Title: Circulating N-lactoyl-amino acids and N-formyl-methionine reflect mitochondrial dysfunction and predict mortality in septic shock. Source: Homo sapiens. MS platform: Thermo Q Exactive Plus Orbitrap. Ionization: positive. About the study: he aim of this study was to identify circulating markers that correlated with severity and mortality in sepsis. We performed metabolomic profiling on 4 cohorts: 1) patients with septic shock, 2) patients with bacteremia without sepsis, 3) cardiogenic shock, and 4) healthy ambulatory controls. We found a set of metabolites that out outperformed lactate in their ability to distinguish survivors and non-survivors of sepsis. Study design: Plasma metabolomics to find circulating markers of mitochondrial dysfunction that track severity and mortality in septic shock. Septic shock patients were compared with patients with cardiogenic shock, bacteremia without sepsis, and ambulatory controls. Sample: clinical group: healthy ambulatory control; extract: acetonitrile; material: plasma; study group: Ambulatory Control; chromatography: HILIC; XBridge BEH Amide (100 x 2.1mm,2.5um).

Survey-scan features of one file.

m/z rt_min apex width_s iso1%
168.065 3.72 4.5e4 9 -
156.102 3.72 4.3e4 28 -
168.102 3.72 3.5e4 6 -
137.060 3.72 3.2e4 25 -
167.107 3.72 3.2e4 21 -
169.061 3.74 7.9e5 10 9
182.048 3.74 1.2e5 5 -
255.098 3.74 9.6e4 6 -
170.970 3.74 8.7e4 7 -
186.076 3.74 7.9e4 12 -
153.041 3.74 7.4e4 10 -
204.123 3.74 3.8e4 7 -
271.092 3.76 2.9e5 7 14
361.165 3.76 1.7e5 7 -
466.316 3.76 1.5e5 7 25
301.118 3.76 1.2e5 15 -
230.102 3.76 9.6e4 23 -
123.055 3.76 8.3e4 34 -
344.139 3.76 7.9e4 6 -
246.124 3.76 6.1e4 11 -
146.980 3.76 4.7e4 39 -
238.107 3.76 3.6e4 7 -
383.147 3.76 2.8e4 7 -
121.028 3.78 3.3e5 6 -
150.112 3.78 1.9e5 6 -
364.196 3.78 1.8e5 6 -
196.060 3.78 1.2e5 6 -
135.117 3.78 1.1e5 6 -
153.127 3.78 9.4e4 6 -
101.071 3.78 9.0e4 53 -
175.071 3.78 8.4e4 9 -
107.086 3.78 7.6e4 10 -
311.149 3.78 7.2e4 7 -
187.096 3.78 6.5e4 12 -
430.295 3.78 6.4e4 6 -
448.305 3.78 5.1e4 5 -
286.140 3.78 3.9e4 7 -
154.061 3.78 3.5e4 32 -
285.123 3.78 3.4e4 28 -
254.220 3.80 2.9e5 7 -
299.139 3.80 2.2e5 13 22
85.028 3.80 2.1e5 9 -
256.224 3.80 1.1e5 6 -
184.060 3.80 1.1e5 6 -
244.065 3.80 1.1e5 5 -
347.170 3.80 8.8e4 5 -
89.035 3.80 8.1e4 11 -
633.255 3.80 7.6e4 7 39
210.076 3.80 5.0e4 5 -
188.091 3.80 4.3e4 25 -
312.155 3.80 4.3e4 15 -
166.050 3.80 4.2e4 5 -
111.092 3.80 4.1e4 73 -
154.086 3.80 3.9e4 12 -
253.128 3.80 3.8e4 6 -
369.151 3.80 3.7e4 10 -
120.066 3.80 3.4e4 15 -
250.987 3.80 3.2e4 6 -
364.142 3.80 3.0e4 22 -
179.093 3.80 3.0e4 5 -
275.094 3.80 3.0e4 26 -
393.223 3.80 2.9e4 6 -
117.102 3.80 2.8e4 36 -
290.105 3.80 2.7e4 5 -
149.071 3.80 2.7e4 16 -
146.117 3.82 8.0e5 7 8
122.081 3.82 7.8e5 11 4
147.030 3.82 7.6e5 6 7
124.087 3.82 7.4e5 25 7
100.112 3.82 6.2e5 7 6
148.023 3.82 5.9e5 6 8
128.071 3.82 4.9e5 9 -
186.112 3.82 3.2e5 10 13
180.102 3.82 2.5e5 9 10
98.071 3.82 2.0e5 65 -
337.142 3.82 1.8e5 15 -
104.071 3.82 1.6e5 35 -
408.179 3.82 9.0e4 12 -
221.092 3.82 8.6e4 11 -
105.000 3.82 7.8e4 7 -
277.208 3.82 5.8e4 5 -
239.106 3.82 5.8e4 7 -
189.069 3.82 5.2e4 5 -
316.086 3.82 4.6e4 5 -
315.080 3.82 3.8e4 5 -
521.342 3.82 3.4e4 12 -
205.097 3.82 3.3e4 5 -
70.065 3.82 2.9e4 33 -
80.948 3.85 7.8e5 7 -
162.055 3.85 1.4e5 5 -
140.903 3.85 5.6e4 12 -
194.102 3.85 5.1e4 13 -
258.818 3.85 4.7e4 13 -
346.131 3.85 3.2e4 10 -
257.226 3.87 6.1e5 5 23
530.103 3.87 4.1e5 6 27
137.046 3.87 2.7e5 7 -
96.922 3.87 2.4e5 11 -
266.139 3.87 1.7e5 7 13
535.287 3.87 1.1e5 5 -
298.114 3.87 1.1e5 7 -
256.820 3.87 1.1e5 15 -
206.117 3.87 9.8e4 7 -
302.196 3.87 9.2e4 7 -
138.906 3.87 8.2e4 13 -
254.824 3.87 7.7e4 13 -
314.779 3.87 6.9e4 12 -
343.005 3.87 6.8e4 15 -
524.370 3.87 5.4e4 13 -
272.794 3.87 5.2e4 12 -
108.044 3.87 3.3e4 51 -
121.974 3.87 3.1e4 8 -
114.893 3.87 2.8e4 11 -
80.049 3.89 4.3e5 60 -
82.945 3.89 3.6e5 16 -
118.065 3.89 2.8e5 7 -
196.865 3.89 1.4e5 13 -
162.058 3.89 1.3e5 10 -
128.932 3.89 1.2e5 31 -
203.081 3.89 1.2e5 11 -
144.982 3.89 1.1e5 74 -
170.081 3.89 1.0e5 11 -
163.053 3.89 9.4e4 13 -
195.149 3.89 9.2e4 7 -
440.213 3.89 9.1e4 5 -
166.072 3.89 8.5e4 11 -
112.896 3.89 8.2e4 15 -
196.133 3.89 7.5e4 7 -
345.002 3.89 6.8e4 10 -
71.049 3.89 6.3e4 7 -
300.057 3.89 6.2e4 8 -
718.021 3.89 5.9e4 10 -
246.847 3.89 5.4e4 11 -
89.071 3.89 4.9e4 57 -
372.737 3.89 4.7e4 10 -
126.128 3.89 4.6e4 7 -
316.776 3.89 4.6e4 12 -
341.008 3.89 4.5e4 13 -
339.037 3.89 3.9e4 13 -
212.839 3.89 3.8e4 10 -
134.071 3.89 3.5e4 7 -
129.102 3.89 3.5e4 36 -
152.057 3.89 3.3e4 7 -
140.082 3.89 3.3e4 21 -
132.077 3.89 3.3e4 17 -
330.753 3.89 2.7e4 12 -
109.101 3.91 8.4e5 7 8
173.130 3.91 7.9e5 7 4
93.070 3.91 4.1e5 8 9
110.096 3.91 1.4e5 7 -
136.112 3.91 1.3e5 7 -
81.070 3.91 1.1e5 10 -
162.076 3.91 9.7e4 8 -
117.113 3.91 8.6e4 7 -
522.355 3.91 7.1e4 12 -
88.021 3.91 6.9e4 10 -
117.070 3.91 6.3e4 7 -
244.850 3.91 5.8e4 10 -
716.024 3.91 5.1e4 10 -
252.074 3.91 5.0e4 5 -
237.087 3.91 4.8e4 6 -
508.268 3.91 4.7e4 9 -
186.891 3.91 4.4e4 10 -
106.065 3.91 4.2e4 8 -
323.171 3.91 3.6e4 22 -
214.836 3.91 3.5e4 12 -
214.090 3.91 3.4e4 15 -
263.139 3.91 3.2e4 9 -
312.782 3.91 2.9e4 13 -
88.039 3.91 2.7e4 31 -
210.089 3.93 6.3e5 7 7
343.259 3.93 6.0e5 6 20
230.186 3.93 3.1e5 7 18
216.097 3.93 2.9e5 7 -
235.142 3.93 2.2e5 7 -
365.241 3.93 2.0e5 5 -
285.192 3.93 1.6e5 7 -
436.244 3.93 1.3e5 7 -
332.014 3.93 1.2e5 7 -
134.027 3.93 1.2e5 9 -
145.032 3.93 7.4e4 10 -
312.029 3.93 7.3e4 5 -
334.011 3.93 7.2e4 6 -
314.148 3.93 6.5e4 17 -
178.035 3.93 5.8e4 12 -
274.055 3.93 5.7e4 6 -
178.122 3.93 5.3e4 15 -
200.859 3.93 4.6e4 12 -
720.018 3.93 4.4e4 11 -
263.102 3.93 4.2e4 6 -
274.792 3.93 3.4e4 10 -
88.058 3.93 3.3e4 51 -
95.049 3.93 3.3e4 10 -
304.805 3.93 3.0e4 8 -
714.027 3.93 2.8e4 10 -
79.054 3.93 2.7e4 6 -
98.919 3.95 9.5e4 13 -
310.032 3.95 7.8e4 6 -
136.062 3.95 6.9e4 75 -
270.797 3.95 4.0e4 10 -
